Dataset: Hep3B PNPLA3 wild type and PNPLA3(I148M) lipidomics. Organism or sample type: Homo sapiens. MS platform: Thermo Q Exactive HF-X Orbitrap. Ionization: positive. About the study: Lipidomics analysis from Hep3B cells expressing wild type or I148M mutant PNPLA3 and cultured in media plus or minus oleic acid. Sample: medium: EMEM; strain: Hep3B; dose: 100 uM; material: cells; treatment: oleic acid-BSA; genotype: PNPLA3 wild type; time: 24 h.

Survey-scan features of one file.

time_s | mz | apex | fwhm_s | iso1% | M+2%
674 | 808.5842 | 6.9e8 | 13 | 51 | 15
675 | 836.5426 | 7.5e7 | 8 | 50 | 15
675 | 603.5339 | 5.6e7 | 6 | 43 | 9
675 | 880.5898 | 4.4e7 | 7 | 51 | 18
675 | 863.5627 | 1.9e7 | 8 | 50 | 13
675 | 1566.1454 | 1.5e7 | 10 | 87 | 42
676 | 759.5721 | 5.3e8 | 28 | 27 | 5
677 | 1516.1279 | 1.5e7 | 20 | 88 | 37
677 | 718.5285 | 8.3e6 | 10 | 22 | -
678 | 705.5897 | 3.1e7 | 11 | 46 | -
678 | 758.6327 | 1.1e7 | 9 | 44 | -
679 | 740.5218 | 3.4e8 | 7 | 46 | 13
679 | 599.5028 | 1.8e7 | 7 | 48 | 10
679 | 1498.0837 | 1.6e7 | 8 | 94 | 48
679 | 758.5688 | 1.1e9 | 28 | - | -
679 | 834.5997 | 4.5e7 | 17 | 55 | 19
679 | 1506.0521 | 1.2e7 | 5 | 88 | 57
680 | 762.5279 | 3.0e7 | 10 | 47 | -
680 | 1526.1071 | 8.1e6 | 14 | - | -
684 | 904.5902 | 1.9e8 | 6 | 54 | 17
684 | 627.5342 | 1.6e8 | 6 | 45 | 11
684 | 887.5636 | 6.1e7 | 6 | 51 | 16
684 | 1524.0997 | 1.8e7 | 12 | 99 | -
685 | 766.5374 | 7.8e8 | 10 | 48 | 13
685 | 625.5186 | 3.5e7 | 10 | 47 | -
685 | 1532.0683 | 2.8e7 | 8 | 97 | 58
685 | 1653.0951 | 2.3e7 | 6 | 114 | 49
688 | 577.5186 | 2.8e7 | 10 | 43 | 11
688 | 1550.1158 | 8.6e6 | 9 | 92 | 39
690 | 788.5437 | 4.9e7 | 11 | 49 | -
691 | 792.5520 | 1.2e8 | 7 | 49 | 14
692 | 784.5843 | 6.5e8 | 15 | 50 | 13
693 | 716.5218 | 7.7e7 | 12 | 47 | 13
693 | 717.5891 | 2.7e7 | 13 | 42 | 14
693 | 806.5666 | 2.1e7 | 15 | 54 | -
693 | 663.4529 | 1.9e7 | 13 | 47 | 13
693 | 680.4794 | 1.0e7 | 14 | 44 | 12
696 | 603.5339 | 2.4e7 | 10 | 42 | 12
697 | 812.5427 | 7.1e7 | 10 | 50 | 14
698 | 792.5761 | 9.7e6 | 4 | - | -
699 | 742.5374 | 2.3e8 | 8 | 45 | 12
699 | 601.5184 | 1.3e7 | 8 | 43 | -
700 | 820.5842 | 1.2e7 | 11 | 56 | -
700 | 748.5270 | 2.3e7 | 6 | 50 | 14
701 | 838.5580 | 2.3e7 | 9 | 49 | 15
701 | 796.5840 | 1.3e7 | 13 | 46 | 16
703 | 720.5531 | 1.4e8 | 12 | 43 | 10
706 | 774.5425 | 1.0e7 | 11 | 55 | -
706 | 804.5526 | 8.0e6 | 8 | 53 | -
707 | 753.6126 | 8.0e8 | 14 | 45 | 12
707 | 778.5373 | 2.1e7 | 7 | 51 | -
707 | 754.5359 | 1.2e7 | 14 | 38 | -
707 | 752.6064 | 4.9e7 | 14 | - | -
707 | 775.5942 | 2.3e7 | 24 | 44 | 12
710 | 756.6216 | 1.7e7 | 15 | 18 | -
712 | 746.5689 | 3.2e8 | 18 | 46 | 12
715 | 711.5655 | 2.4e7 | 7 | 37 | 10
717 | 704.5218 | 1.4e7 | 11 | 44 | -
720 | 772.5844 | 2.1e8 | 20 | 48 | 14
720 | 810.5996 | 1.5e8 | 22 | 51 | 15
720 | 766.5377 | 8.5e7 | 8 | 47 | -
720 | 629.5497 | 1.3e7 | 7 | 51 | 10
721 | 906.6057 | 1.5e7 | 7 | 56 | 15
723 | 792.5528 | 4.9e7 | 10 | 50 | -
724 | 768.5526 | 1.1e8 | 10 | 48 | 14
725 | 796.5843 | 3.0e7 | 15 | 48 | -
726 | 730.5377 | 3.4e7 | 10 | 44 | -
726 | 724.5274 | 8.4e6 | 7 | 48 | 14
727 | 822.5999 | 9.6e6 | 19 | 60 | 18
728 | 792.5898 | 9.1e6 | 18 | 50 | -
728 | 780.5525 | 2.0e7 | 12 | 49 | -
729 | 754.5377 | 6.5e7 | 8 | 48 | 13
729 | 520.5085 | 6.1e7 | 7 | 38 | 7
729 | 538.5190 | 5.1e7 | 7 | 40 | 8
729 | 1098.0130 | 1.1e7 | 6 | 66 | 31
730 | 560.5009 | 2.5e7 | 8 | 39 | 7
732 | 750.5431 | 1.3e7 | 10 | 49 | 10
735 | 814.5585 | 1.9e7 | 11 | 53 | 13
739 | 701.6185 | 1.6e7 | 33 | 48 | 14
739 | 685.6236 | 8.6e6 | 36 | - | -
741 | 798.5998 | 2.2e7 | 14 | 48 | 14
743 | 768.5897 | 8.4e6 | 11 | 49 | 18
743 | 832.5825 | 8.3e6 | 34 | 51 | -
744 | 794.6053 | 1.4e7 | 9 | 51 | -
745 | 860.6155 | 5.8e7 | 6 | 57 | -
746 | 731.6057 | 1.6e8 | 6 | 47 | 11
746 | 836.6141 | 9.2e7 | 7 | 46 | 14
747 | 834.5999 | 1.6e8 | 5 | 54 | -
747 | 756.5511 | 2.2e7 | 5 | 40 | -
749 | 734.5689 | 1.4e9 | 6 | 45 | 11
749 | 1468.1303 | 1.7e7 | 5 | 99 | 47
750 | 1494.1460 | 5.9e7 | 7 | 92 | 50
750 | 862.6283 | 1.4e7 | 15 | 55 | 20
752 | 782.5661 | 1.9e7 | 16 | 42 | -
752 | 760.5200 | 1.6e7 | 9 | - | -
752 | 754.4841 | 1.4e7 | 9 | - | -
752 | 766.7589 | 1.4e7 | 9 | - | -
753 | 1520.1619 | 1.5e8 | 9 | 90 | 47
754 | 760.5845 | 3.7e9 | 12 | 47 | 13
754 | 818.5687 | 3.6e7 | 6 | 46 | 13
